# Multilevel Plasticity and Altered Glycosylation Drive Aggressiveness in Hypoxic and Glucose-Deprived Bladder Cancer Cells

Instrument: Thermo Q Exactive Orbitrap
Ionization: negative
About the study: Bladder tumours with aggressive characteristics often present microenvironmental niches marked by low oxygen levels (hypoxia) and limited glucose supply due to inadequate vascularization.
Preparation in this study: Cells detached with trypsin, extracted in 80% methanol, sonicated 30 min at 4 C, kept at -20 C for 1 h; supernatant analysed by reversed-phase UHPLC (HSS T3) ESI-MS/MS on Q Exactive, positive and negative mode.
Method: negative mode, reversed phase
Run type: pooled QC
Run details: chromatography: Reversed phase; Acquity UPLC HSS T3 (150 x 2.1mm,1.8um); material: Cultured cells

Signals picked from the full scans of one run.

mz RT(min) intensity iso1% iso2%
224.8904 3.39 9.0e4 - -
311.8712 3.39 8.7e4 - -
305.9103 3.39 7.9e4 - -
241.8786 3.39 7.7e4 - -
316.8708 3.39 6.3e4 - -
245.0123 3.41 2.9e5 - -
275.0459 3.41 2.2e5 - -
178.9923 3.41 2.0e5 - -
181.0538 3.41 1.2e5 - -
197.8743 3.41 7.2e4 - -
283.8761 3.41 6.7e4 - -
313.8311 3.41 6.2e4 - -
250.9880 3.43 2.0e5 - -
266.9606 3.43 1.9e5 - -
255.0099 3.43 1.2e5 - -
150.9925 3.43 1.2e5 - -
155.0708 3.43 1.1e5 - -
139.9774 3.43 8.7e4 - -
189.8733 3.43 8.7e4 - -
193.9109 3.43 6.5e4 - -
179.0413 3.43 6.2e4 - -
167.9726 3.45 4.2e5 - -
123.9456 3.45 2.8e5 - -
214.8984 3.45 1.9e5 - -
174.9475 3.45 1.4e5 - -
254.9422 3.45 7.7e4 - -
182.9732 3.48 2.1e5 - -
203.9368 3.48 2.0e5 - -
112.9776 3.48 1.4e5 - -
178.9897 3.50 2.4e5 - -
174.9677 3.50 2.4e5 - -
178.9696 3.50 1.4e5 - -
190.9429 3.50 1.3e5 - -
187.8763 3.50 1.2e5 - -
146.9477 3.50 1.2e5 - -
185.8452 3.50 7.2e4 - -
300.8910 3.52 4.2e5 - -
183.0025 3.52 2.8e5 - -
112.9910 3.52 1.7e5 - -
182.9770 3.52 1.7e5 - -
